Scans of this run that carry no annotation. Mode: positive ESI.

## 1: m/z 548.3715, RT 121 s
peak(86.099, 2) peak(104.109, 7) peak(119.087, 2) peak(125.002, 1)
peak(184.074, 12) peak(333.277, 1) peak(365.309, 1) peak(487.281, 2)
peak(488.312, 3) peak(489.244, 21) peak(492.269, 2) peak(492.292, 1)
peak(530.355, 3) peak(531.261, 1) peak(531.284, 5) peak(546.605, 1)
peak(548.370, 100)

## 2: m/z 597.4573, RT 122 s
peak(184.073, 10) peak(492.347, 4) peak(510.358, 100) peak(597.451, 55)

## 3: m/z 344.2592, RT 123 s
peak(98.984, 26) peak(133.087, 4) peak(152.064, 6) peak(153.068, 4)
peak(174.991, 25) peak(215.024, 8) peak(228.094, 3) peak(251.001, 26)
peak(251.045, 5) peak(327.011, 68) peak(327.078, 100) peak(327.163, 4)
peak(327.208, 5) peak(327.231, 4)

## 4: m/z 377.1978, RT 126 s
peak(98.978, 4) peak(214.950, 4) peak(256.964, 100) peak(317.021, 10)
peak(377.200, 32)

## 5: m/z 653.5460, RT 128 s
peak(59.064, 10) peak(295.203, 6) peak(337.203, 2) peak(515.362, 1)
peak(533.360, 1) peak(533.376, 1) peak(552.434, 5) peak(593.317, 1)
peak(593.379, 8) peak(593.404, 5) peak(653.546, 100)

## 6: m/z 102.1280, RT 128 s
peak(60.047, 55) peak(60.083, 17) peak(74.099, 2) peak(102.130, 100)

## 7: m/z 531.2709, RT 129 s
peak(104.113, 3) peak(119.086, 11) peak(146.979, 5) peak(342.314, 17)
peak(471.275, 23) peak(472.289, 100)

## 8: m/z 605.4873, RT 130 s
peak(146.975, 6) peak(485.284, 15) peak(487.274, 27) peak(487.312, 9)
peak(488.280, 53) peak(545.324, 22) peak(546.353, 6) peak(547.334, 12)
peak(547.365, 100) peak(588.430, 3) peak(605.494, 31)

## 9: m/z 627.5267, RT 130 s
peak(59.064, 25) peak(293.202, 10) peak(507.289, 44) peak(507.337, 21)
peak(565.429, 62) peak(567.265, 22) peak(567.351, 18) peak(567.377, 30)
peak(568.322, 15) peak(569.344, 9) peak(569.367, 21) peak(586.290, 9)
peak(591.396, 65) peak(597.374, 30) peak(609.393, 14) peak(609.432, 18)
peak(610.475, 9) peak(627.519, 100)

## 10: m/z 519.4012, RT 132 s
peak(104.110, 6) peak(105.109, 5) peak(146.979, 4) peak(295.194, 5)
peak(313.276, 10) peak(314.281, 13) peak(416.224, 6) peak(459.211, 11)
peak(459.243, 5) peak(459.262, 11) peak(459.291, 9) peak(460.254, 100)
peak(460.303, 10) peak(465.366, 6) peak(483.391, 6) peak(501.364, 6)
peak(501.391, 5) peak(519.406, 79)

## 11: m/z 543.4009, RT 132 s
peak(104.107, 7) peak(319.227, 3) peak(341.301, 7) peak(484.246, 26)
peak(503.261, 5) peak(543.404, 100)

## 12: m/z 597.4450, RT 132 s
peak(104.102, 1) peak(524.387, 3) peak(537.174, 1) peak(579.461, 6)
peak(579.487, 14) peak(579.506, 5) peak(597.444, 100)

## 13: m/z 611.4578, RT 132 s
peak(184.073, 4) peak(279.230, 3) peak(295.196, 100) peak(355.221, 9)
peak(524.369, 18) peak(551.437, 91) peak(558.452, 7) peak(575.456, 4)
peak(576.475, 11) peak(594.478, 9)

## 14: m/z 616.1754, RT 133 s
peak(498.159, 5) peak(542.153, 3) peak(557.139, 1) peak(557.169, 11)
peak(616.183, 100)

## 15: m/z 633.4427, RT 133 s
peak(573.281, 5) peak(573.423, 99) peak(573.463, 3) peak(573.478, 3)
peak(591.415, 5) peak(615.443, 4) peak(616.166, 11) peak(633.451, 100)

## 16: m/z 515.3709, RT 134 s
peak(247.168, 13) peak(265.175, 29) peak(273.185, 6) peak(273.197, 3)
peak(291.192, 10) peak(395.248, 17) peak(411.174, 15) peak(515.375, 100)

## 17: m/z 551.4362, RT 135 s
peak(184.073, 4) peak(295.196, 100) peak(491.143, 3) peak(491.206, 6)
peak(551.433, 88)

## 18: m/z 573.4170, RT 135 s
peak(453.182, 69) peak(453.203, 10) peak(513.182, 4) peak(513.219, 3)
peak(513.315, 7) peak(513.343, 9) peak(573.425, 100)

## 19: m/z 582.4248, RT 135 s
peak(184.073, 22) peak(341.310, 3) peak(506.357, 4) peak(524.372, 100)
peak(582.419, 19)

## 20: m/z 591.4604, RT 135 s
peak(289.146, 2) peak(311.222, 2) peak(337.234, 2) peak(339.242, 1)
peak(339.253, 6) peak(343.165, 2) peak(419.360, 3) peak(471.338, 2)
peak(513.320, 3) peak(531.158, 2) peak(531.326, 10) peak(531.377, 2)
peak(533.346, 3) peak(533.357, 5) peak(556.452, 2) peak(573.462, 2)
peak(574.460, 7) peak(591.463, 100)

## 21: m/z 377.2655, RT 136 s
peak(196.923, 5) peak(256.964, 100) peak(317.021, 11) peak(377.264, 90)

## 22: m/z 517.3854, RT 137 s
peak(237.148, 11) peak(278.229, 3) peak(321.238, 10) peak(369.165, 6)
peak(517.386, 100)

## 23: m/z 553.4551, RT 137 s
peak(59.062, 28) peak(59.071, 5) peak(493.171, 9) peak(553.461, 100)

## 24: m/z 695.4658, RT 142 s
peak(104.107, 9) peak(262.086, 6) peak(447.230, 4) peak(546.384, 4)
peak(554.338, 100) peak(554.839, 23) peak(562.302, 4) peak(579.534, 3)
peak(580.542, 11) peak(605.187, 6) peak(635.266, 4) peak(661.225, 4)
peak(664.261, 6) peak(695.462, 28)

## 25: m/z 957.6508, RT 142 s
peak(104.108, 9) peak(487.286, 15) peak(488.291, 2) peak(524.374, 4)
peak(546.357, 56) peak(547.366, 19) peak(616.198, 4) peak(617.173, 18)
peak(675.221, 4) peak(816.516, 25) peak(860.592, 2) peak(901.482, 5)
peak(945.486, 5) peak(957.648, 100)

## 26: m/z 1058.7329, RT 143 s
peak(104.108, 1) peak(184.071, 1) peak(524.374, 6) peak(535.384, 1)
peak(546.349, 2) peak(546.370, 1) peak(797.039, 1) peak(1047.739, 13)
peak(1048.740, 1) peak(1058.718, 100)

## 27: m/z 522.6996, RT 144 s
peak(86.098, 6) peak(104.107, 24) peak(125.001, 15) peak(184.073, 100)
peak(339.289, 6) peak(406.372, 12) peak(408.310, 4) peak(459.223, 47)
peak(477.239, 13) peak(504.343, 31) peak(504.417, 4) peak(505.424, 19)
peak(506.350, 12)

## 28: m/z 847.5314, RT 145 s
peak(104.107, 24) peak(184.067, 7) peak(487.280, 61) peak(488.287, 15)
peak(546.338, 31) peak(546.357, 100) peak(547.342, 4) peak(547.375, 4)
peak(706.457, 9) peak(763.439, 23) peak(816.513, 24) peak(847.540, 71)

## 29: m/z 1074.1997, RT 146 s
peak(184.070, 1) peak(487.272, 1) peak(506.364, 1) peak(524.376, 7)
peak(546.349, 1) peak(547.361, 2) peak(549.364, 1) peak(550.387, 3)
peak(997.591, 1) peak(1074.199, 100)

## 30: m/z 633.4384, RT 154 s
peak(59.062, 25) peak(299.140, 11) peak(353.200, 12) peak(355.212, 23)
peak(498.146, 25) peak(548.353, 5) peak(548.372, 11) peak(571.183, 46)
peak(615.433, 4) peak(616.153, 8) peak(616.183, 100)

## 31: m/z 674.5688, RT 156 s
peak(100.113, 15) peak(184.074, 4) peak(267.125, 2) peak(323.181, 3)
peak(415.172, 2) peak(471.242, 3) peak(489.256, 2) peak(527.296, 4)
peak(545.313, 4) peak(557.475, 3) peak(601.386, 3) peak(614.180, 8)
peak(614.417, 20) peak(616.174, 8) peak(638.414, 2) peak(639.445, 6)
peak(657.438, 4) peak(674.573, 100)

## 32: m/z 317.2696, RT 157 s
peak(98.977, 12) peak(154.930, 5) peak(196.914, 25) peak(256.967, 100)
peak(275.111, 6)

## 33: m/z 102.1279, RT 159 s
peak(60.047, 37) peak(60.083, 21) peak(74.099, 2) peak(102.129, 100)

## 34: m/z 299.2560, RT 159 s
peak(57.073, 8) peak(96.947, 7) peak(130.938, 52) peak(187.004, 84)
peak(217.106, 3) peak(243.061, 37) peak(265.251, 18) peak(282.280, 100)
peak(299.254, 8)

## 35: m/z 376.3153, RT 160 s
peak(88.112, 2) peak(100.112, 2) peak(123.112, 8) peak(137.101, 8)
peak(195.916, 7) peak(255.970, 23) peak(256.971, 52) peak(316.011, 39)
peak(341.314, 18) peak(359.207, 14) peak(376.320, 100)

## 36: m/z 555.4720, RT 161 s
peak(59.062, 8) peak(451.255, 8) peak(495.194, 10) peak(495.278, 6)
peak(495.319, 30) peak(511.282, 4) peak(555.472, 100)

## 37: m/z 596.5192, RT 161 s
peak(100.113, 3) peak(137.060, 27) peak(320.196, 3) peak(403.359, 100)
peak(427.358, 4) peak(468.356, 6) peak(536.366, 4) peak(543.372, 22)
peak(543.471, 8) peak(561.485, 17) peak(579.488, 6)

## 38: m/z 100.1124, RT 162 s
peak(53.043, 5) peak(55.057, 100) peak(83.087, 63) peak(100.114, 85)

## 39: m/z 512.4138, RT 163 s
peak(89.058, 8) peak(104.110, 2) peak(133.086, 7) peak(177.107, 6)
peak(221.141, 7) peak(327.201, 20) peak(327.219, 8) peak(452.212, 6)
peak(512.408, 100)

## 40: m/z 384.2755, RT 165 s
peak(73.029, 2) peak(227.134, 22) peak(255.129, 43) peak(260.901, 4)
peak(286.113, 4) peak(323.999, 13) peak(324.196, 18) peak(384.275, 100)

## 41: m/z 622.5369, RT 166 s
peak(100.110, 7) peak(104.111, 7) peak(162.944, 8) peak(184.071, 100)
peak(235.095, 8) peak(282.046, 4) peak(342.260, 9) peak(447.235, 10)
peak(481.359, 4) peak(501.317, 14) peak(506.314, 22) peak(527.236, 11)
peak(557.263, 11) peak(562.302, 23) peak(562.325, 25) peak(562.394, 38)
peak(577.473, 15) peak(577.502, 4)

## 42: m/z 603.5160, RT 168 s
peak(305.266, 8) peak(323.276, 36) peak(439.201, 1) peak(543.370, 20)
peak(585.503, 2) peak(603.518, 100)

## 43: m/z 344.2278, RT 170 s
peak(98.985, 57) peak(149.023, 5) peak(174.994, 27) peak(228.097, 12)
peak(250.988, 4) peak(251.008, 30) peak(327.006, 100) peak(327.078, 96)

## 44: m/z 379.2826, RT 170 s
peak(98.975, 2) peak(154.934, 2) peak(196.939, 1) peak(196.948, 2)
peak(214.954, 17) peak(214.989, 2) peak(256.992, 9) peak(258.962, 3)
peak(318.993, 1) peak(379.282, 100)

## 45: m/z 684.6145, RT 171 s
peak(59.067, 15) peak(88.113, 83) peak(317.293, 36) peak(564.342, 24)
peak(621.461, 25) peak(624.348, 100)

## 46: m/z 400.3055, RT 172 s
peak(60.071, 10) peak(74.103, 4) peak(88.114, 67) peak(121.068, 10)
peak(133.081, 25) peak(257.964, 7) peak(271.156, 70) peak(338.965, 16)
peak(339.960, 24) peak(383.270, 34) peak(383.278, 26) peak(400.310, 100)

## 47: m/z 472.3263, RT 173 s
peak(315.174, 19) peak(315.185, 4) peak(427.305, 5) peak(427.317, 14)
peak(472.325, 100)

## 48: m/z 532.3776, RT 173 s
peak(133.083, 1) peak(473.295, 9) peak(473.309, 3) peak(515.349, 11)
peak(532.375, 100)

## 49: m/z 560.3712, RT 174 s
peak(104.102, 2) peak(501.294, 27) peak(501.322, 3) peak(560.377, 100)

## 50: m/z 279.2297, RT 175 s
peak(98.976, 100) peak(149.024, 25) peak(158.996, 41) peak(159.032, 64)
peak(201.047, 22) peak(219.017, 4) peak(219.055, 16) peak(219.090, 24)
peak(219.111, 4)

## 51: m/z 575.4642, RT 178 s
peak(575.306, 5) peak(575.353, 14) peak(575.399, 32) peak(575.465, 100)

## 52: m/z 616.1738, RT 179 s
peak(282.249, 4) peak(317.258, 4) peak(498.146, 3) peak(557.166, 18)
peak(580.487, 10) peak(580.511, 2) peak(581.506, 3) peak(616.175, 100)

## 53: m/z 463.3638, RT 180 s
peak(88.115, 100) peak(342.025, 24) peak(405.226, 26) peak(446.115, 54)

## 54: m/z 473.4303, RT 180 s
peak(59.068, 11) peak(88.111, 27) peak(88.117, 3) peak(165.088, 29)
peak(197.082, 10) peak(315.186, 100) peak(316.174, 33) peak(413.288, 53)
peak(420.397, 15)

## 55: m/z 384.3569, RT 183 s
peak(59.061, 4) peak(88.109, 3) peak(102.131, 7) peak(227.131, 22)
peak(255.126, 29) peak(288.930, 6) peak(323.222, 7) peak(324.228, 100)

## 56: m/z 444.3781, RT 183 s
peak(100.113, 11) peak(310.229, 14) peak(315.184, 50) peak(323.218, 10)
peak(323.237, 19) peak(324.231, 100) peak(381.372, 5) peak(384.245, 21)
peak(427.305, 56) peak(444.380, 6)

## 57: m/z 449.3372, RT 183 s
peak(59.062, 100) peak(389.237, 64)

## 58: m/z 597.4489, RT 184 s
peak(301.210, 8) peak(313.260, 2) peak(319.226, 7) peak(404.356, 4)
peak(429.373, 6) peak(544.466, 2) peak(562.493, 9) peak(597.454, 100)

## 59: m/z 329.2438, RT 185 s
peak(80.974, 5) peak(98.985, 69) peak(99.008, 5) peak(174.991, 20)
peak(176.988, 21) peak(250.999, 25) peak(252.997, 46) peak(329.244, 100)

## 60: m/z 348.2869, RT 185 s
peak(98.985, 34) peak(174.995, 4) peak(176.996, 19) peak(252.997, 45)
peak(255.000, 10) peak(276.886, 7) peak(330.999, 100) peak(348.291, 12)

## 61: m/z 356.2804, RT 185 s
peak(73.031, 5) peak(121.064, 57) peak(227.130, 100) peak(253.149, 9)
peak(339.147, 43) peak(356.283, 96)

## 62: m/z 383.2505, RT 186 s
peak(323.228, 100) peak(383.255, 27)

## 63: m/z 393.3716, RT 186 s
peak(71.093, 7) peak(149.022, 27) peak(150.027, 56) peak(151.025, 46)
peak(169.053, 15) peak(281.154, 5) peak(302.161, 10) peak(302.193, 20)
peak(376.262, 100) peak(376.280, 20)

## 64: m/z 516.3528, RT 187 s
peak(133.088, 100)

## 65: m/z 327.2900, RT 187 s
peak(57.033, 2) peak(57.075, 2) peak(67.060, 3) peak(98.985, 66)
peak(168.053, 8) peak(174.992, 34) peak(233.033, 2) peak(251.000, 18)
peak(327.289, 100)

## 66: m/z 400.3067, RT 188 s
peak(121.069, 31) peak(133.084, 7) peak(165.090, 30) peak(183.098, 17)
peak(271.142, 16) peak(271.160, 100) peak(300.159, 5) peak(311.293, 22)
peak(383.285, 52)

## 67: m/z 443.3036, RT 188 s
peak(309.211, 31) peak(323.225, 100) peak(383.249, 19) peak(383.285, 8)

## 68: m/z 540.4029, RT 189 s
peak(88.111, 24) peak(251.202, 40) peak(385.004, 100) peak(540.405, 59)

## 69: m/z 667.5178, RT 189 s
peak(309.208, 20) peak(323.228, 35) peak(383.243, 3) peak(383.263, 2)
peak(607.495, 24) peak(667.520, 100)

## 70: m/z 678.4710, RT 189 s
peak(184.070, 12) peak(557.176, 5) peak(558.173, 2) peak(559.159, 12)
peak(617.154, 2) peak(617.180, 17) peak(618.150, 8) peak(618.185, 42)
peak(661.221, 3) peak(678.473, 100)

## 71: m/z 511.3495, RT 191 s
peak(59.064, 100)

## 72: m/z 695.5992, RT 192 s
peak(350.310, 4) peak(351.308, 100) peak(580.535, 16) peak(635.456, 5)
peak(695.600, 35)

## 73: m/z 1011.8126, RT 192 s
peak(309.209, 10) peak(635.517, 3) peak(653.502, 5) peak(667.520, 100)
peak(727.541, 6) peak(1011.812, 77)

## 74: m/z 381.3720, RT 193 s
peak(88.118, 29) peak(183.101, 31) peak(260.962, 100) peak(323.209, 28)

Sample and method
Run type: pooled QC
Method: QTOF positive mode
Dataset: Metabolomics Workbench ST000777 - GNPS - Metabolic Adaptations to Chronic and Acute Exercise in Overweight Adults (ATX-Study) preliminary data
Keywords: Metabolomics Workbench, ST000777, MS analysis
